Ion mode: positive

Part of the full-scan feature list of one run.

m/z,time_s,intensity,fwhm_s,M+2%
138.122,342,1.2e5,30,-
132.142,342,1.1e5,24,-
193.090,342,8.4e4,33,-
207.061,342,6.4e4,28,-
237.169,342,5.8e4,93,-
489.184,342,5.4e4,16,-
235.092,342,5.2e4,18,-
482.167,344,1.3e5,24,-
366.186,344,9.2e4,15,-
735.282,344,7.5e4,13,-
726.305,344,6.9e4,16,-
427.166,345,3.4e5,22,-
394.170,345,2.9e5,24,-
288.118,345,2.7e5,27,-
268.172,345,1.6e5,34,-
377.250,345,7.7e4,43,-
452.176,345,7.0e4,21,-
134.118,345,6.7e4,19,-
184.108,345,6.5e4,42,-
554.152,345,6.4e4,22,-
229.199,345,5.7e4,18,-
338.134,345,5.6e4,19,-
631.208,345,5.5e4,36,-
296.131,345,4.5e4,12,-
306.081,345,4.4e4,22,-
204.087,347,3.0e5,81,-
447.091,347,1.2e5,31,-
354.139,347,9.2e4,18,-
324.092,347,8.1e4,70,-
245.076,347,7.7e4,57,-
245.095,347,7.1e4,25,-
276.119,347,6.5e4,30,-
393.121,347,6.4e4,42,-
231.097,348,4.4e5,45,-
305.153,348,2.5e5,24,-
139.115,348,1.8e5,31,-
262.092,348,1.4e5,52,-
139.125,348,1.4e5,21,-
311.073,348,1.0e5,30,-
132.062,348,1.0e5,25,-
240.071,348,9.0e4,52,-
478.155,348,8.3e4,39,-
139.076,348,8.2e4,27,-
443.139,348,6.7e4,22,-
123.040,348,6.6e4,58,-
74.087,348,6.5e4,16,-
206.085,348,6.0e4,80,-
175.071,348,5.2e4,24,-
467.021,348,5.2e4,15,-
224.076,350,4.4e5,61,-
368.099,350,2.3e5,22,-
132.107,350,1.9e5,25,-
721.266,350,1.1e5,13,-
348.161,350,1.1e5,24,-
441.139,350,9.5e4,31,-
350.088,350,8.5e4,43,-
164.067,350,8.1e4,67,-
320.108,350,6.6e4,27,-
354.150,350,5.8e4,12,-
183.076,350,5.0e4,24,-
445.039,350,4.8e4,24,-
347.144,350,4.7e4,28,-
158.045,350,4.5e4,13,-
392.118,351,3.0e5,79,-
195.038,351,2.6e5,36,-
174.059,351,2.3e5,34,-
308.116,351,2.0e5,40,-
544.168,351,1.4e5,19,-
185.165,351,1.1e5,39,-
280.102,351,7.9e4,24,-
311.037,351,6.0e4,25,-
129.077,351,5.8e4,16,-
247.042,351,5.0e4,12,-
131.082,353,3.4e5,46,-
231.109,353,3.2e5,25,-
572.162,353,2.8e5,48,-
232.154,353,1.7e5,33,-
306.099,353,1.1e5,52,-
215.066,353,9.6e4,49,-
440.083,353,7.6e4,12,-
339.139,353,7.2e4,36,-
298.113,353,7.1e4,31,-
152.071,353,6.0e4,55,-
140.071,353,6.0e4,55,-
126.101,353,5.4e4,21,-
192.050,354,4.9e5,30,-
219.097,354,2.2e5,46,-
156.065,354,1.2e5,19,-
323.144,354,8.6e4,15,-
571.166,354,7.9e4,33,-
150.076,354,7.4e4,21,-
626.174,354,6.7e4,30,-
160.060,354,5.6e4,48,-
187.108,354,5.2e4,40,-
178.071,354,5.2e4,21,-
328.120,356,4.1e5,16,-
72.044,356,2.6e5,15,-
377.144,356,1.6e5,15,-
203.082,356,1.0e5,49,-
444.119,356,9.9e4,28,-
203.092,356,7.6e4,6,-
139.087,356,6.3e4,12,-
162.998,356,6.2e4,45,-
218.085,356,5.9e4,43,-
218.102,356,5.9e4,36,-
190.050,356,5.8e4,51,-
512.105,356,5.5e4,19,-
338.088,356,5.5e4,36,-
170.081,357,3.8e5,33,-
215.131,357,8.7e4,22,-
415.028,357,6.6e4,22,-
310.112,357,6.2e4,37,-
322.106,359,2.3e5,18,-
167.082,359,2.0e5,34,-
146.060,359,1.3e5,27,-
320.078,359,1.0e5,25,-
127.087,359,7.7e4,76,-
114.074,359,7.4e4,31,-
542.116,359,5.6e4,21,-
493.145,359,5.0e4,9,-
149.071,359,4.4e4,15,-
125.090,359,4.4e4,77,-
90.055,360,2.6e5,43,-
155.075,360,1.9e5,22,-
182.190,360,9.7e4,33,-
121.063,360,7.2e4,31,-
198.104,360,7.1e4,25,-
229.082,360,6.1e4,24,-
101.115,360,5.3e4,75,-
344.117,360,5.3e4,25,-
217.118,360,4.6e4,57,-
432.237,360,4.4e4,9,-
104.053,362,5.1e5,24,-
137.045,362,2.8e5,27,-
275.087,362,2.8e5,64,-
221.092,362,2.2e5,46,-
382.133,362,2.1e5,28,-
294.081,362,1.8e5,25,-
428.084,362,1.8e5,19,-
159.092,362,1.4e5,18,-
410.072,362,1.1e5,12,-
161.092,362,1.0e5,46,-
312.092,362,9.5e4,22,-
313.143,362,8.6e4,124,-
132.081,362,8.4e4,22,-
565.162,362,7.9e4,28,-
213.160,362,7.7e4,84,-
144.081,362,7.7e4,21,-
276.071,362,7.6e4,34,-
352.104,362,7.3e4,40,-
151.057,362,7.2e4,18,-
274.103,362,6.9e4,31,-
433.039,362,6.8e4,12,-
164.092,362,6.4e4,24,-
597.173,362,6.0e4,16,-
310.124,362,5.8e4,28,-
342.102,362,5.4e4,13,-
257.149,362,5.2e4,10,-
500.141,362,5.1e4,13,-
413.140,362,4.9e4,27,-
180.023,362,4.8e4,9,-
371.315,362,4.6e4,74,-
576.157,363,1.3e5,27,-
560.144,363,1.1e5,28,-
157.079,363,9.2e4,25,-
213.087,363,7.8e4,43,-
99.055,363,6.5e4,46,-
118.065,363,6.0e4,24,-
103.052,363,5.8e4,34,-
217.107,363,4.8e4,10,-
72.044,365,3.5e5,25,-
529.155,365,3.1e5,33,-
566.158,365,1.8e5,31,-
210.061,365,1.7e5,33,-
204.100,365,1.4e5,16,-
102.051,365,1.2e5,22,-
615.183,365,1.2e5,24,-
185.056,365,1.2e5,37,-
107.065,365,1.2e5,24,-
166.071,365,1.1e5,43,-
557.150,365,1.0e5,37,-
158.076,365,9.1e4,25,-
156.021,365,8.6e4,19,-
327.103,365,7.6e4,65,-
102.028,365,7.6e4,18,-
123.040,365,6.4e4,19,-
181.084,365,6.4e4,30,-
160.097,365,6.1e4,34,-
542.135,365,5.9e4,19,-
168.066,365,5.7e4,46,-
126.074,365,5.3e4,54,-
84.044,366,4.6e5,42,-
157.072,366,2.0e5,27,-
186.076,366,2.0e5,109,-
120.070,366,9.4e4,43,-
321.140,366,9.2e4,13,-
548.148,366,8.9e4,19,-
591.177,366,7.2e4,37,-
85.028,366,7.1e4,46,-
138.054,366,7.0e4,18,-
710.233,366,6.7e4,27,-
393.290,366,6.6e4,141,-
418.140,366,5.5e4,18,-
342.060,366,4.4e4,12,-
102.082,368,6.9e4,33,-
157.065,368,6.6e4,24,-
531.154,369,2.2e5,28,-
511.144,369,1.6e5,34,-
649.210,369,1.3e5,24,-
229.099,369,7.9e4,15,-
271.074,369,6.4e4,33,-
156.125,369,6.2e4,13,-
443.060,369,5.4e4,42,-
691.219,369,4.7e4,16,-
163.133,369,4.4e4,9,-
249.119,371,1.8e5,37,-
142.098,371,1.5e5,25,-
280.102,371,5.0e4,10,-
709.230,372,2.0e5,33,-
540.137,372,1.3e5,42,-
438.123,372,9.1e4,42,-
101.071,372,7.7e4,155,-
435.080,372,5.5e4,28,-
440.139,372,5.3e4,32,-
120.100,372,5.2e4,39,-
157.097,374,2.8e5,37,-
74.060,374,1.4e5,36,-
532.157,374,6.9e4,30,-
343.063,374,6.1e4,63,-
103.039,374,5.0e4,10,-
558.146,375,2.8e5,43,-
275.074,375,8.5e4,24,-
497.128,375,7.1e4,40,-
573.166,375,7.0e4,43,-
126.055,375,5.2e4,53,-
331.153,377,1.4e5,37,-
311.108,377,1.3e5,47,-
358.197,377,8.8e4,49,-
598.139,377,8.1e4,45,-
341.155,377,6.5e4,18,-
589.175,377,6.0e4,14,-
469.148,377,5.5e4,22,-
708.234,377,4.6e4,17,-
498.126,378,3.2e5,63,-
590.173,378,2.4e5,34,-
612.154,378,1.3e5,36,-
174.998,378,7.4e4,51,-
531.168,378,6.8e4,21,-
217.064,378,5.4e4,28,-
448.053,378,4.5e4,10,-
412.108,380,2.3e5,55,-
144.085,380,1.4e5,37,-
128.143,380,8.1e4,44,-
410.073,380,6.8e4,30,-
494.100,380,6.2e4,32,-
208.154,380,4.4e4,14,-
293.097,381,1.4e5,33,-
180.095,381,7.5e4,20,-
102.028,381,5.2e4,24,-
102.059,383,8.6e4,24,-
509.071,383,4.4e4,18,-
484.146,384,2.3e5,54,-
460.074,384,6.1e4,42,-
483.150,384,5.1e4,24,-
515.079,386,1.1e5,91,-
386.073,386,6.3e4,35,-
128.071,386,5.8e4,26,-
336.109,386,5.2e4,38,-
228.232,386,4.7e4,17,-
481.195,387,8.2e4,23,-
394.097,387,6.6e4,38,-
383.118,387,5.9e4,36,-
497.143,387,5.0e4,29,-
152.057,389,1.4e5,18,-
587.221,389,1.4e5,32,-
90.091,389,1.2e5,26,-
115.123,389,7.4e4,65,-
387.070,392,2.4e5,33,-
434.092,392,9.1e4,36,-
229.155,392,5.1e4,33,-
319.065,393,9.2e4,45,-
113.107,393,8.4e4,24,-
128.101,393,7.8e4,27,-
146.045,395,4.4e5,15,-
180.050,395,1.1e5,17,-
128.034,395,8.0e4,23,-
220.118,396,3.5e5,21,-
202.082,396,1.6e5,17,-
214.032,396,1.4e5,33,-
134.081,396,6.9e4,18,-
423.141,396,6.5e4,35,-
247.042,396,5.3e4,57,-
126.101,396,4.5e4,18,-
189.985,396,4.3e4,57,-
120.081,398,3.8e5,23,-
172.106,398,1.1e5,21,-
173.165,398,4.8e4,18,-
102.128,399,4.9e5,24,-
175.110,399,2.4e5,24,-
240.071,399,7.2e4,21,-
198.124,399,4.8e4,21,-
348.161,399,4.8e4,11,-
417.023,401,6.9e4,45,-
157.170,401,5.5e4,51,-
420.150,402,5.3e4,35,-
195.038,404,3.2e5,17,-
232.043,404,2.5e5,38,-
245.027,404,2.5e5,26,-
190.082,404,1.1e5,18,-
230.027,404,1.1e5,44,-
311.037,404,1.1e5,20,-
304.150,404,8.4e4,21,-
125.035,404,7.4e4,17,-
511.028,404,7.0e4,23,-
236.064,404,5.7e4,15,-
276.119,404,4.9e4,24,-
231.109,405,2.5e5,20,-
191.066,405,2.0e5,54,-
209.077,405,1.5e5,63,-
261.000,405,5.7e4,23,-
211.012,405,4.7e4,17,-
329.095,405,4.7e4,30,-
401.049,407,4.9e5,59,-
408.113,407,4.2e5,71,-
234.077,407,2.4e5,69,-
400.053,407,1.3e5,44,-
203.122,407,6.4e4,32,-
414.068,407,4.4e4,57,-
347.108,408,1.6e5,29,90
163.071,408,1.4e5,18,-
282.982,408,6.7e4,32,-
350.089,408,4.9e4,24,-
165.087,410,1.0e5,9,-
290.134,410,8.4e4,14,-
267.008,411,3.6e5,33,-
249.108,411,9.2e4,50,-
296.148,411,7.8e4,15,-
435.080,411,4.4e4,33,-
466.119,413,2.4e5,48,-
162.998,413,1.0e5,36,-
339.150,413,1.0e5,24,-
412.147,413,9.2e4,12,-
454.061,413,7.4e4,33,-
281.098,413,7.1e4,30,-
496.147,413,6.7e4,17,-
464.140,413,6.6e4,12,-
406.134,413,6.1e4,12,-
448.053,413,4.9e4,32,-
533.190,413,4.6e4,9,-
224.039,413,4.6e4,14,-
120.070,413,4.3e4,20,-
72.081,414,4.6e5,18,-
423.031,414,1.3e5,47,-
534.187,414,1.3e5,15,-
528.174,414,1.1e5,15,-
103.039,414,8.1e4,20,-
332.133,414,5.6e4,18,-
516.176,414,5.0e4,15,-
88.112,416,4.7e5,27,-
455.057,416,2.5e5,33,-
194.118,416,1.7e5,101,-
166.051,416,8.7e4,30,-
250.051,416,6.1e4,41,-
123.097,417,1.6e5,20,-
244.079,417,1.0e5,23,-
502.160,417,7.0e4,15,-
184.145,417,5.1e4,17,-
398.098,417,5.1e4,59,-
410.129,417,4.6e4,32,-
288.202,417,4.3e4,26,-
404.118,419,2.2e5,12,-
157.134,419,4.9e4,23,-
121.081,420,3.7e5,6,-
288.119,420,2.4e5,29,-
161.165,420,1.4e5,32,-
367.093,420,1.3e5,56,-
168.077,420,5.6e4,24,-
601.334,420,5.5e4,11,-
75.075,422,4.9e5,8,-
527.200,422,2.9e5,26,-
116.064,422,1.3e5,8,-
469.146,422,1.1e5,32,-
471.031,422,1.1e5,29,-
413.141,422,8.4e4,15,-
526.204,422,8.1e4,27,-
132.095,422,6.5e4,23,-
294.132,422,5.0e4,14,-
508.193,422,4.9e4,14,-
116.066,423,3.9e5,8,-
327.158,423,3.3e5,21,-
289.102,423,1.7e5,26,-
176.139,423,1.5e5,44,-
231.134,423,1.0e5,15,-
177.088,423,9.0e4,18,-
494.178,423,6.1e4,33,-
548.140,423,6.1e4,6,-
641.220,423,5.3e4,12,-
200.997,423,5.1e4,27,-
164.092,423,4.4e4,18,-
116.103,425,2.9e5,6,-
